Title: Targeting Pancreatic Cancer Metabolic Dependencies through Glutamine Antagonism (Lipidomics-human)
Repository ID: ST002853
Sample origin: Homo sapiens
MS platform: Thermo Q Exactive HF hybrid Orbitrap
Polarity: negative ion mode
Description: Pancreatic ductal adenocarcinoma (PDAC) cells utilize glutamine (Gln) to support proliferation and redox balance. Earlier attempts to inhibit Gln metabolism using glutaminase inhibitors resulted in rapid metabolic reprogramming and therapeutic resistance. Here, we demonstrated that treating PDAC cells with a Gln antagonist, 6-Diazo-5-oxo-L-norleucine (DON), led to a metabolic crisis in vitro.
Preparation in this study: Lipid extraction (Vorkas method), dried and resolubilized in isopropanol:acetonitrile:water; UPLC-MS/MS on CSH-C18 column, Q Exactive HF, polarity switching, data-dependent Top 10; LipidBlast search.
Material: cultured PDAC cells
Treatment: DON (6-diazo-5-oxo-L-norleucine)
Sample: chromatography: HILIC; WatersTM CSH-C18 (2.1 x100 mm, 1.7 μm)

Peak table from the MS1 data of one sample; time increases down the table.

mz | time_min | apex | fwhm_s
116.927 | 0.12 | 6.5e7 | 4
194.905 | 0.12 | 2.2e7 | 4
94.979 | 0.12 | 9.9e6 | 4
117.927 | 0.12 | 7.6e6 | 4
84.008 | 0.12 | 5.4e6 | 4
128.034 | 0.12 | 4.1e6 | 5
100.984 | 0.12 | 3.8e6 | 4
114.933 | 0.12 | 3.1e6 | 4
126.904 | 0.12 | 2.1e6 | 5
162.959 | 0.12 | 2.0e6 | 5
80.011 | 0.12 | 9.9e5 | 4
179.055 | 0.12 | 7.4e5 | 9
228.931 | 0.12 | 7.0e5 | 5
122.966 | 0.12 | 6.7e5 | 5
126.030 | 0.12 | 6.3e5 | 7
281.248 | 0.12 | 6.3e5 | 7
96.968 | 0.12 | 5.9e5 | 5
188.938 | 0.12 | 3.9e5 | 7
204.912 | 0.12 | 2.8e5 | 7
95.979 | 0.12 | 2.4e5 | 4
121.475 | 0.12 | 2.2e5 | 5
311.168 | 0.12 | 1.9e5 | 5
121.519 | 0.12 | 1.8e5 | 4
253.217 | 0.12 | 1.7e5 | 5
244.905 | 0.12 | 1.7e5 | 5
77.747 | 0.12 | 1.6e5 | 5
85.998 | 0.12 | 1.5e5 | 5
268.923 | 0.12 | 1.5e5 | 5
123.901 | 0.12 | 1.4e5 | 5
325.184 | 0.12 | 1.3e5 | 5
248.972 | 0.12 | 1.3e5 | 12
255.232 | 0.15 | 1.7e6 | 9
219.175 | 0.15 | 1.4e6 | 10
130.086 | 0.15 | 9.2e5 | 6
90.970 | 0.15 | 9.1e5 | 6
283.264 | 0.15 | 4.8e5 | 9
134.046 | 0.15 | 3.4e5 | 8
80.964 | 0.15 | 2.9e5 | 8
88.039 | 0.15 | 2.7e5 | 6
102.055 | 0.15 | 2.6e5 | 6
165.040 | 0.15 | 2.0e5 | 10
171.019 | 0.15 | 1.9e5 | 12
116.071 | 0.15 | 1.9e5 | 6
112.050 | 0.17 | 3.6e6 | 13
157.122 | 0.17 | 2.3e6 | 10
101.060 | 0.17 | 9.0e5 | 9
93.000 | 0.17 | 8.8e5 | 12
93.033 | 0.17 | 7.9e5 | 17
143.107 | 0.17 | 7.0e5 | 8
233.154 | 0.17 | 5.6e5 | 8
115.075 | 0.17 | 4.3e5 | 8
215.009 | 0.17 | 4.2e5 | 9
87.044 | 0.17 | 3.1e5 | 10
98.023 | 0.17 | 2.8e5 | 19
165.040 | 0.17 | 2.1e5 | 8
73.028 | 0.17 | 1.6e5 | 9
129.091 | 0.17 | 1.4e5 | 9
85.028 | 0.17 | 1.3e5 | 12
91.021 | 0.20 | 2.8e6 | 19
146.024 | 0.20 | 2.3e5 | 10
74.990 | 0.23 | 2.9e5 | 19
106.020 | 0.46 | 1.3e5 | 16
132.056 | 0.50 | 1.3e6 | 19
109.039 | 0.50 | 1.1e6 | 41
145.051 | 0.50 | 9.7e5 | 15
83.024 | 0.50 | 7.6e5 | 47
121.051 | 0.50 | 6.9e5 | 15
91.029 | 0.50 | 5.8e5 | 35
133.051 | 0.50 | 5.0e5 | 11
163.062 | 0.50 | 4.9e5 | 11
92.024 | 0.50 | 4.7e5 | 15
120.055 | 0.50 | 4.2e5 | 15
107.043 | 0.50 | 4.0e5 | 34
82.040 | 0.50 | 3.9e5 | 11
171.067 | 0.50 | 3.3e5 | 13
118.040 | 0.50 | 3.3e5 | 14
105.045 | 0.50 | 2.9e5 | 19
157.051 | 0.50 | 2.9e5 | 13
130.040 | 0.50 | 2.9e5 | 15
159.067 | 0.50 | 2.3e5 | 15
134.035 | 0.50 | 1.5e5 | 16
106.060 | 0.66 | 1.3e5 | 9
106.040 | 0.77 | 8.7e6 | 38
107.035 | 0.77 | 4.0e6 | 35
148.050 | 0.77 | 3.0e5 | 17
136.050 | 0.77 | 3.0e5 | 15
110.035 | 0.77 | 2.9e5 | 32
186.078 | 0.77 | 2.5e5 | 13
122.035 | 0.77 | 2.0e5 | 16
150.066 | 0.77 | 1.9e5 | 15
147.066 | 0.77 | 1.9e5 | 15
90.009 | 0.77 | 1.8e5 | 16
106.060 | 0.82 | 1.9e5 | 30
172.957 | 0.95 | 2.6e5 | 81
92.024 | 1.11 | 4.2e5 | 53
133.051 | 1.11 | 4.0e5 | 35
82.040 | 1.11 | 3.4e5 | 22
110.035 | 1.11 | 2.3e5 | 9
136.050 | 1.11 | 2.2e5 | 11
122.035 | 1.11 | 1.7e5 | 27
81.045 | 1.11 | 1.7e5 | 54
90.009 | 1.11 | 1.7e5 | 11
106.059 | 1.11 | 1.6e5 | 11
131.035 | 1.13 | 5.7e5 | 11
163.061 | 1.13 | 3.4e5 | 9
148.051 | 1.13 | 2.1e5 | 11
157.051 | 1.13 | 2.1e5 | 9
105.045 | 1.13 | 2.1e5 | 14
106.060 | 1.36 | 1.3e5 | 12
106.020 | 1.63 | 1.3e5 | 38
106.021 | 1.84 | 1.3e5 | 5
130.040 | 1.86 | 3.1e5 | 7
157.051 | 1.86 | 2.3e5 | 15
159.067 | 1.86 | 1.7e5 | 42
172.957 | 1.97 | 2.4e5 | 24
162.959 | 1.97 | 1.4e5 | 23
166.053 | 1.99 | 8.8e5 | 130
148.050 | 2.01 | 1.8e5 | 7
159.067 | 2.01 | 1.6e5 | 5
150.066 | 2.01 | 1.5e5 | 5
118.040 | 2.04 | 2.3e5 | 5
157.051 | 2.04 | 1.9e5 | 5
90.009 | 2.17 | 1.3e5 | 5
157.051 | 2.33 | 1.4e5 | 17
773.531 | 2.38 | 2.7e5 | 15
885.546 | 2.38 | 2.4e5 | 17
747.515 | 2.38 | 2.0e5 | 17
863.561 | 2.38 | 1.5e5 | 24
745.499 | 2.38 | 1.4e5 | 17
485.281 | 2.41 | 3.2e5 | 14
861.547 | 2.41 | 2.7e5 | 18
835.531 | 2.41 | 2.2e5 | 18
501.312 | 2.41 | 2.0e5 | 14
833.515 | 2.41 | 1.4e5 | 19
353.213 | 2.44 | 2.9e5 | 16
121.519 | 2.44 | 2.1e5 | 7
77.747 | 2.44 | 1.6e5 | 9
90.008 | 2.44 | 1.6e5 | 17
742.537 | 2.44 | 1.4e5 | 36
339.312 | 2.47 | 3.8e5 | 16
536.503 | 2.47 | 2.2e5 | 21
77.746 | 2.47 | 2.1e5 | 21
367.230 | 2.47 | 1.9e5 | 18
77.769 | 2.47 | 1.8e5 | 9
485.979 | 2.47 | 1.3e5 | 21
165.040 | 2.47 | 1.3e5 | 13
325.184 | 2.51 | 6.0e7 | 18
339.199 | 2.51 | 3.2e7 | 18
311.067 | 2.51 | 6.2e5 | 13
820.568 | 2.51 | 4.8e5 | 25
818.553 | 2.51 | 3.6e5 | 25
846.583 | 2.51 | 3.4e5 | 23
337.183 | 2.51 | 3.2e5 | 18
297.058 | 2.51 | 2.6e5 | 13
121.495 | 2.51 | 1.9e5 | 16
121.451 | 2.51 | 1.5e5 | 18
121.474 | 2.51 | 1.4e5 | 16
121.539 | 2.51 | 1.4e5 | 14
283.176 | 2.51 | 1.4e5 | 23
326.292 | 2.51 | 1.3e5 | 14
309.279 | 2.51 | 1.3e5 | 18
311.168 | 2.53 | 6.3e7 | 16
297.152 | 2.53 | 2.5e7 | 16
283.264 | 2.53 | 1.2e7 | 20
183.010 | 2.53 | 1.1e6 | 16
792.536 | 2.53 | 5.8e5 | 21
323.168 | 2.53 | 5.3e5 | 16
121.517 | 2.53 | 3.3e5 | 11
121.472 | 2.53 | 2.7e5 | 11
778.557 | 2.53 | 2.1e5 | 23
77.745 | 2.53 | 1.8e5 | 12
77.734 | 2.53 | 1.5e5 | 14
764.503 | 2.53 | 1.5e5 | 20
197.026 | 2.53 | 1.5e5 | 16
77.780 | 2.53 | 1.3e5 | 16
121.471 | 2.53 | 1.3e5 | 7
281.248 | 2.56 | 7.1e6 | 18
283.136 | 2.56 | 5.3e5 | 16
311.072 | 2.56 | 4.6e5 | 21
309.152 | 2.56 | 4.5e5 | 16
325.081 | 2.56 | 4.0e5 | 23
336.326 | 2.56 | 2.7e5 | 20
77.768 | 2.56 | 2.6e5 | 13
269.248 | 2.56 | 2.4e5 | 16
297.062 | 2.56 | 2.0e5 | 14
301.253 | 2.56 | 1.9e5 | 20
265.147 | 2.56 | 1.9e5 | 15
339.090 | 2.56 | 1.9e5 | 20
283.349 | 2.56 | 1.6e5 | 18
766.518 | 2.56 | 1.4e5 | 25
255.232 | 2.59 | 2.6e7 | 18
277.216 | 2.59 | 4.1e5 | 18
295.136 | 2.59 | 3.7e5 | 14
106.059 | 2.59 | 1.5e5 | 21
77.769 | 2.59 | 1.4e5 | 9
77.779 | 2.59 | 1.3e5 | 18
279.232 | 2.62 | 5.6e6 | 18
253.217 | 2.62 | 1.8e6 | 16
305.175 | 2.62 | 6.5e5 | 16
255.157 | 2.62 | 3.6e5 | 12
121.473 | 2.62 | 2.7e5 | 21
277.144 | 2.62 | 2.4e5 | 12
821.571 | 2.62 | 2.3e5 | 25
248.079 | 2.62 | 2.3e5 | 16
249.152 | 2.62 | 2.1e5 | 9
121.517 | 2.62 | 2.1e5 | 9
281.121 | 2.62 | 1.8e5 | 14
714.505 | 2.62 | 1.8e5 | 26
293.212 | 2.62 | 1.7e5 | 12
326.306 | 2.65 | 2.4e6 | 17
227.201 | 2.65 | 2.4e6 | 14
374.244 | 2.65 | 5.3e5 | 16
77.768 | 2.65 | 2.0e5 | 11
297.246 | 2.65 | 1.7e5 | 7
241.217 | 2.65 | 1.6e5 | 16
293.176 | 2.68 | 7.4e6 | 12
298.275 | 2.68 | 4.4e6 | 18
257.175 | 2.68 | 1.4e6 | 12
295.227 | 2.68 | 8.6e5 | 14
236.105 | 2.68 | 8.0e5 | 12
219.175 | 2.68 | 7.0e5 | 25
221.154 | 2.68 | 5.7e5 | 12
255.160 | 2.68 | 2.7e5 | 12
315.289 | 2.68 | 1.9e5 | 21
299.201 | 2.71 | 5.3e6 | 14
199.170 | 2.71 | 7.9e5 | 12
270.243 | 2.71 | 1.9e5 | 14
265.107 | 2.71 | 1.9e5 | 17
303.232 | 2.74 | 2.0e6 | 17
171.138 | 2.79 | 3.4e5 | 14
132.055 | 2.83 | 6.0e5 | 8
109.039 | 2.83 | 5.4e5 | 32
121.051 | 2.83 | 3.5e5 | 10
145.051 | 2.83 | 3.2e5 | 10
131.035 | 2.83 | 2.9e5 | 8
120.055 | 2.83 | 1.7e5 | 10
106.020 | 2.83 | 1.3e5 | 10
171.066 | 2.83 | 1.3e5 | 10
157.122 | 2.85 | 8.6e5 | 10
149.096 | 2.87 | 1.3e6 | 12
298.144 | 2.87 | 4.1e5 | 15
116.927 | 2.87 | 2.6e5 | 11
478.293 | 2.87 | 2.3e5 | 18
436.282 | 2.87 | 1.5e5 | 20
163.075 | 2.91 | 2.2e6 | 13
165.040 | 2.91 | 8.3e5 | 9
223.181 | 2.91 | 3.4e5 | 14
227.122 | 2.91 | 2.9e5 | 10
148.052 | 2.93 | 1.4e6 | 12
305.118 | 2.96 | 1.5e6 | 17
182.009 | 2.98 | 3.0e5 | 11
143.106 | 2.98 | 1.8e5 | 12
133.051 | 3.00 | 2.3e5 | 7
133.065 | 3.00 | 2.3e5 | 10
120.055 | 3.00 | 2.2e5 | 5
157.051 | 3.00 | 1.6e5 | 4
165.091 | 3.03 | 2.0e5 | 14
165.091 | 3.05 | 2.1e5 | 11
242.175 | 3.07 | 1.8e5 | 9
163.062 | 3.09 | 2.0e5 | 8
78.958 | 3.13 | 1.5e5 | 7
199.076 | 3.18 | 2.0e7 | 14
164.977 | 3.18 | 4.1e6 | 11
93.033 | 3.18 | 3.5e6 | 15
194.988 | 3.18 | 9.4e5 | 10
227.071 | 3.18 | 7.2e5 | 10
83.024 | 3.18 | 3.5e5 | 34
237.123 | 3.23 | 3.3e5 | 13
207.011 | 3.23 | 2.2e5 | 7
129.054 | 3.25 | 1.6e5 | 8
199.125 | 3.28 | 1.9e5 | 10
115.075 | 3.28 | 1.3e5 | 6
113.006 | 3.30 | 1.0e6 | 6
112.962 | 3.30 | 9.9e5 | 7
69.005 | 3.30 | 3.9e5 | 11
116.927 | 3.32 | 1.6e5 | 7
112.984 | 3.34 | 5.5e7 | 15
68.995 | 3.34 | 1.5e7 | 15
213.963 | 3.37 | 1.1e6 | 13
146.023 | 3.37 | 3.8e5 | 12
68.984 | 3.39 | 2.4e5 | 12
112.963 | 3.41 | 1.2e6 | 11
69.005 | 3.43 | 2.4e5 | 8
202.028 | 3.45 | 3.4e5 | 13
134.006 | 3.52 | 2.6e5 | 20
121.028 | 3.54 | 2.0e6 | 13
150.001 | 3.56 | 4.5e6 | 15
149.000 | 3.63 | 6.0e5 | 12
166.016 | 3.67 | 1.6e5 | 15
165.978 | 3.72 | 8.7e6 | 15
74.990 | 3.74 | 1.9e5 | 23
165.939 | 3.76 | 1.4e5 | 5
172.990 | 3.80 | 6.3e5 | 12
112.050 | 3.87 | 1.5e5 | 115
109.039 | 4.01 | 4.0e5 | 75
91.029 | 4.01 | 2.6e5 | 74
107.043 | 4.01 | 1.7e5 | 41
92.024 | 4.01 | 1.5e5 | 48
163.061 | 4.01 | 1.3e5 | 19
114.935 | 4.05 | 1.5e5 | 29
83.024 | 4.40 | 2.7e5 | 69
82.040 | 4.40 | 1.5e5 | 46
215.103 | 4.53 | 5.1e5 | 44
107.035 | 4.74 | 2.1e6 | 123
132.056 | 4.74 | 6.2e5 | 30
121.051 | 4.74 | 3.4e5 | 30
145.051 | 4.74 | 3.1e5 | 15
163.062 | 4.74 | 1.6e5 | 7
131.035 | 4.94 | 3.9e5 | 7
133.051 | 4.94 | 2.3e5 | 8
120.055 | 4.94 | 2.2e5 | 23
171.067 | 4.94 | 1.7e5 | 7
118.040 | 4.94 | 1.6e5 | 7
130.040 | 4.94 | 1.4e5 | 8
157.051 | 4.94 | 1.4e5 | 8
133.991 | 5.17 | 1.3e6 | 16
168.066 | 5.19 | 3.9e5 | 15
80.964 | 5.19 | 2.1e5 | 18
131.035 | 5.35 | 1.9e5 | 15
166.017 | 5.49 | 1.5e7 | 20
165.978 | 5.56 | 2.3e5 | 14
201.087 | 5.58 | 4.3e5 | 26
111.019 | 5.62 | 2.5e5 | 14
131.035 | 5.78 | 1.3e5 | 5
134.046 | 5.85 | 4.3e6 | 23
132.011 | 5.93 | 1.7e5 | 16
110.974 | 6.04 | 3.0e5 | 13
218.103 | 6.09 | 1.9e6 | 24
109.039 | 6.13 | 2.1e5 | 8
124.006 | 6.15 | 1.9e6 | 16
152.045 | 6.18 | 1.6e5 | 15
166.053 | 6.20 | 8.9e5 | 337
84.950 | 6.40 | 1.7e5 | 13
156.942 | 6.40 | 1.3e5 | 42
82.953 | 6.43 | 5.2e5 | 14
181.050 | 6.45 | 1.3e6 | 18
116.927 | 6.54 | 2.1e5 | 66
111.019 | 6.71 | 1.3e6 | 19
306.057 | 6.73 | 4.2e5 | 20
243.062 | 6.75 | 5.8e5 | 17
408.140 | 6.77 | 2.7e5 | 12
164.035 | 6.77 | 2.7e5 | 12
164.071 | 6.87 | 1.5e7 | 18
174.098 | 6.87 | 3.6e6 | 16
147.044 | 6.87 | 6.7e5 | 15
160.060 | 6.87 | 4.5e5 | 15
173.095 | 6.87 | 1.6e5 | 15
338.036 | 6.89 | 2.7e5 | 18
351.131 | 6.89 | 1.7e5 | 21
164.032 | 6.91 | 2.1e5 | 20
123.901 | 7.00 | 2.0e5 | 126
164.109 | 7.00 | 1.4e5 | 8
89.023 | 7.02 | 2.3e6 | 18
105.935 | 7.08 | 2.0e5 | 26
232.924 | 7.08 | 1.6e5 | 14
172.957 | 7.10 | 1.5e6 | 24
154.946 | 7.10 | 7.0e5 | 16
130.059 | 7.40 | 2.7e5 | 8
251.889 | 7.42 | 1.5e5 | 10
224.870 | 7.42 | 1.4e5 | 17
146.965 | 7.44 | 4.8e6 | 21
225.926 | 7.44 | 1.2e6 | 10
131.089 | 7.44 | 9.1e5 | 16
209.948 | 7.44 | 4.3e5 | 12
249.892 | 7.44 | 3.7e5 | 10
130.113 | 7.44 | 2.8e5 | 9
222.873 | 7.44 | 1.6e5 | 17
134.048 | 7.46 | 2.7e5 | 6
130.060 | 7.50 | 2.1e5 | 9
128.034 | 7.57 | 8.1e6 | 18
134.048 | 7.57 | 4.5e5 | 10
150.016 | 7.59 | 1.7e5 | 13
213.012 | 7.61 | 2.4e5 | 10
128.008 | 7.61 | 1.5e5 | 13
128.060 | 7.65 | 1.3e5 | 8
107.035 | 7.72 | 3.4e5 | 19
130.113 | 7.76 | 1.8e5 | 4
296.073 | 7.82 | 1.5e6 | 18
233.077 | 7.82 | 4.2e5 | 14
130.113 | 7.82 | 2.8e5 | 12
283.163 | 7.82 | 1.3e5 | 11
143.045 | 7.84 | 7.9e5 | 13
130.086 | 7.86 | 1.4e7 | 20
137.103 | 7.89 | 2.3e6 | 18
126.018 | 7.91 | 1.2e6 | 16
130.059 | 7.91 | 2.3e5 | 10
82.029 | 7.91 | 1.8e5 | 16
144.029 | 7.93 | 1.1e6 | 16
203.067 | 7.93 | 4.4e5 | 14
126.904 | 7.95 | 5.5e5 | 12
130.114 | 7.95 | 1.7e5 | 11
146.045 | 8.00 | 4.5e6 | 17
116.034 | 8.00 | 2.4e5 | 14
74.024 | 8.02 | 1.7e5 | 14
100.932 | 8.09 | 1.5e5 | 11
148.043 | 8.12 | 2.7e6 | 16
154.056 | 8.12 | 1.4e6 | 15
102.018 | 8.14 | 5.8e5 | 15
272.882 | 8.14 | 1.4e5 | 35
322.008 | 8.14 | 1.4e5 | 16
